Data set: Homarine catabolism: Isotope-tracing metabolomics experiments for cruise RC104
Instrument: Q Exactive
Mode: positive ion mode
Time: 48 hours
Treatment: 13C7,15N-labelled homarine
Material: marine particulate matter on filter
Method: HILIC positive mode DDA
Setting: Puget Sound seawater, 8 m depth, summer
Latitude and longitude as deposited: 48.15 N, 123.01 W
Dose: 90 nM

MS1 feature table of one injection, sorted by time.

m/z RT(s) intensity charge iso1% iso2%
329.1719 91 3.8e4 - - -
143.0855 91 2.7e4 - - -
586.3069 91 2.6e4 - - -
215.1429 91 2.4e4 - - -
217.1221 91 2.1e4 - - -
115.0544 91 2.1e4 - - -
183.1168 91 1.8e4 - - -
315.2722 91 1.7e4 - - -
197.1324 91 1.6e4 - - -
422.2382 93 5.7e4 - - -
321.2421 93 4.1e4 - - -
249.1483 93 4.0e4 - - -
255.1741 93 3.8e4 - - -
129.0699 93 3.7e4 - - -
109.0651 93 2.9e4 - - -
171.1168 93 2.6e4 - - -
370.2950 93 2.5e4 - - -
338.1959 93 2.4e4 - - -
147.1167 93 2.3e4 - - -
392.2428 93 2.3e4 - - -
229.1586 93 2.2e4 - - -
334.2091 93 2.1e4 - - -
199.1480 93 1.7e4 - - -
281.1898 93 1.5e4 - - -
436.2686 93 1.5e4 - - -
243.1742 93 1.3e4 - - -
81.0705 93 1.1e4 - - -
357.2032 94 5.3e4 1 21 -
422.2898 94 3.6e4 - - -
147.0804 94 3.0e4 - - -
408.2376 94 1.9e4 - - -
356.2429 94 1.7e4 - - -
140.0107 94 1.6e4 - - -
165.0702 94 1.5e4 - - -
199.1117 94 1.5e4 - - -
350.2322 96 7.2e4 1 19 -
339.2528 96 6.7e4 1 29 -
117.0701 96 5.7e4 - - -
287.1641 96 5.7e4 - - -
305.1747 96 4.9e4 - - -
318.2142 96 3.7e4 - - -
133.1012 96 3.7e4 - - -
297.1847 96 3.6e4 - - -
135.0804 96 3.1e4 - - -
189.1273 96 2.5e4 - - -
259.1691 96 2.4e4 - - -
558.3484 96 2.2e4 - - -
384.3105 96 2.0e4 - - -
107.0494 96 1.9e4 - - -
128.0621 96 1.9e4 - - -
307.2265 96 1.8e4 - - -
141.0698 96 1.8e4 - - -
489.1733 96 1.7e4 - - -
211.1480 96 1.7e4 - - -
382.2585 96 1.4e4 - - -
201.1638 96 1.2e4 - - -
229.1222 96 1.2e4 - - -
287.1487 97 7.5e4 - - -
356.2792 97 7.0e4 1 28 -
307.1903 97 6.6e4 1 30 -
131.0856 97 5.9e4 - - -
105.0702 97 5.7e4 - - -
366.2272 97 5.6e4 - - -
331.1901 97 5.4e4 - - -
308.2065 97 5.1e4 - - -
119.0857 97 4.8e4 - - -
145.1011 97 3.9e4 - - -
349.2006 97 3.9e4 - - -
175.1117 97 3.9e4 - - -
177.1273 97 3.6e4 - - -
205.1222 97 3.4e4 - - -
98.9846 97 3.4e4 - - -
373.1982 97 3.3e4 - - -
193.1223 97 3.3e4 - - -
149.0961 97 3.2e4 - - -
432.2049 97 3.1e4 - - -
309.2057 97 3.1e4 - - -
325.2371 97 2.9e4 - - -
157.1011 97 2.7e4 - - -
346.2585 97 2.6e4 - - -
255.1589 97 2.4e4 - - -
227.1429 97 2.4e4 - - -
438.2848 97 2.3e4 - - -
347.1848 97 2.3e4 - - -
366.1757 97 2.1e4 - - -
295.1536 97 2.0e4 - - -
201.1273 97 2.0e4 - - -
211.0964 97 2.0e4 - - -
364.2115 97 2.0e4 - - -
283.1902 97 2.0e4 - - -
161.1324 97 1.9e4 - - -
177.0909 97 1.9e4 - - -
195.1379 97 1.9e4 - - -
325.2155 97 1.8e4 - - -
169.1011 97 1.8e4 - - -
364.2324 97 1.7e4 - - -
332.2791 97 1.7e4 - - -
135.1168 97 1.7e4 - - -
352.2117 97 1.7e4 - - -
235.1691 97 1.6e4 - - -
